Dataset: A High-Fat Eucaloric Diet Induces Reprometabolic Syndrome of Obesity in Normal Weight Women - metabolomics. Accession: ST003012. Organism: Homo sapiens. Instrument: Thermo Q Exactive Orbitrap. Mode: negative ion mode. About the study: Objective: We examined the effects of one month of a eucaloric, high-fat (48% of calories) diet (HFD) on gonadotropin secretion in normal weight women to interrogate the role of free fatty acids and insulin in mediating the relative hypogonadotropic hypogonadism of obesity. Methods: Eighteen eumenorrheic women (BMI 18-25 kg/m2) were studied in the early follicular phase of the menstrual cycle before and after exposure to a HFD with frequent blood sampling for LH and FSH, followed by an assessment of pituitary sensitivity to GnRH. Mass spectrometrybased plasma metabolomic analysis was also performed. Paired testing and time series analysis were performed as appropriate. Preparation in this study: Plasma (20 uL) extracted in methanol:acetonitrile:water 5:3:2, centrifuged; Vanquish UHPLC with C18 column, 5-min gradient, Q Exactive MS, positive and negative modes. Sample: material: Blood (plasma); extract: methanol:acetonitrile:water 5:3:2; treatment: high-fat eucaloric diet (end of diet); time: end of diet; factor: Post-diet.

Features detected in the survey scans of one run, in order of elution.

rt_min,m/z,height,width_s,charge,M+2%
4.31,151.014,1.8e4,3,-,-
4.31,184.915,1.7e4,8,-,-
4.33,400.763,1.5e4,4,-,-
4.33,171.138,1.5e4,5,-,-
4.33,152.082,1.4e4,2,-,-
4.33,88.039,1.3e4,7,-,-
4.33,131.081,1.2e4,5,-,-
4.33,172.965,1.1e4,4,-,-
4.36,96.976,6.3e4,2,-,-
4.36,255.233,1.4e4,6,-,-
4.36,223.083,1.3e4,4,-,-
4.36,112.022,1.2e4,16,-,-
4.37,256.866,3.9e4,34,-,-
4.37,242.911,1.5e4,18,-,-
4.37,184.036,1.1e4,6,-,-
4.37,125.071,1.1e4,4,-,-
4.37,242.943,1.4e4,8,-,-
4.37,92.973,1.2e4,7,-,-
4.37,145.086,1.2e4,4,-,-
4.38,212.067,1.3e4,8,-,-
4.40,100.998,1.2e5,4,-,-
4.40,115.002,2.3e4,29,-,-
4.40,158.056,1.7e4,15,-,-
4.40,151.025,1.4e4,4,-,-
4.40,183.052,1.3e4,3,-,-
4.40,129.018,1.2e4,19,-,-
4.41,258.868,1.8e4,16,-,-
4.41,252.865,1.5e4,21,-,-
4.41,264.952,1.3e4,18,-,-
4.41,272.861,2.6e4,24,-,-
4.41,255.866,1.6e4,24,-,-
4.41,200.067,1.6e4,21,-,-
4.41,192.041,1.3e4,17,-,-
4.42,250.867,2.5e4,24,-,-
4.44,262.819,1.1e4,2,-,-
4.45,235.872,1.0e4,13,-,-
4.46,274.863,1.2e4,8,-,-
4.47,270.860,1.8e4,23,-,-
4.47,223.083,1.0e4,2,-,-
4.47,125.071,1.0e4,5,-,-
4.48,254.865,3.0e4,29,-,-
4.48,253.866,2.4e4,31,-,-
4.48,269.861,2.4e4,17,-,-
4.48,266.862,1.9e4,23,-,-
4.48,183.052,1.2e4,6,-,-
4.48,151.025,1.1e4,3,-,-
4.48,117.931,1.1e4,8,-,-
4.48,172.965,1.0e4,4,-,-
4.49,135.038,1.2e4,10,-,-
4.49,271.861,1.2e4,14,-,-
4.49,149.054,1.1e4,6,-,-
4.49,135.044,1.1e4,16,-,-
4.49,125.023,1.1e4,5,-,-
4.49,150.946,1.0e4,8,-,-
4.52,83.026,1.2e4,5,-,-
4.52,164.926,1.2e4,6,-,-
4.53,99.990,1.3e4,10,-,-
4.53,255.233,1.3e4,14,-,-
4.53,194.981,1.0e4,3,-,-
4.54,124.003,1.3e4,27,-,-
4.54,196.910,1.1e4,10,-,-
4.55,94.982,1.6e4,15,-,-
4.55,184.036,1.3e4,4,-,-
4.55,172.965,1.2e4,7,-,-
4.55,145.086,1.1e4,17,-,-
4.55,162.934,1.1e4,7,-,-
4.55,130.928,1.1e4,6,-,-
4.55,176.894,1.0e4,6,-,-
4.55,93.000,1.0e4,3,-,-
4.57,83.026,1.3e4,14,-,-
4.58,139.943,1.0e4,8,-,-
4.58,134.896,1.1e4,8,-,-
4.58,210.913,1.1e4,19,-,-
4.58,268.860,1.1e4,4,-,-
4.58,186.887,1.0e4,3,-,-
4.59,143.915,1.1e4,20,-,-
4.63,172.964,1.1e4,8,-,-
4.64,131.035,1.6e4,3,-,-
4.64,201.904,1.2e4,9,-,-
4.64,234.976,1.0e4,6,-,-
4.66,256.919,1.1e4,9,-,-
4.66,117.931,1.1e4,17,-,-
4.67,83.026,1.4e4,14,-,-
4.67,147.040,1.2e4,14,-,-
4.67,127.075,1.1e4,2,-,-
4.67,142.040,1.0e4,3,-,-
4.67,131.035,1.6e4,4,-,-
4.70,196.905,1.4e4,13,-,-
4.72,131.035,1.6e4,7,-,-
4.74,99.990,1.5e4,7,-,-
4.75,172.965,1.3e4,9,-,-
4.78,156.029,1.0e4,11,-,-
4.79,88.987,1.2e5,3,-,-
4.79,221.121,1.0e4,8,-,-
4.80,115.002,1.6e4,3,-,-
4.81,311.902,1.3e4,7,-,-
4.85,88.987,1.3e5,7,-,-
4.85,235.953,1.3e4,10,-,-
4.85,83.026,1.2e4,6,-,-
4.85,148.918,1.0e4,8,-,-
4.86,115.002,2.2e4,7,-,-
4.86,172.965,1.2e4,6,-,-
4.86,196.910,1.2e4,9,-,-
4.86,150.961,1.2e4,10,-,-
4.86,112.022,1.1e4,17,-,-
4.93,131.035,1.6e4,9,-,-
4.94,88.987,1.1e5,2,-,-
4.95,81.008,1.2e4,11,-,-
4.95,196.894,1.1e4,3,-,-
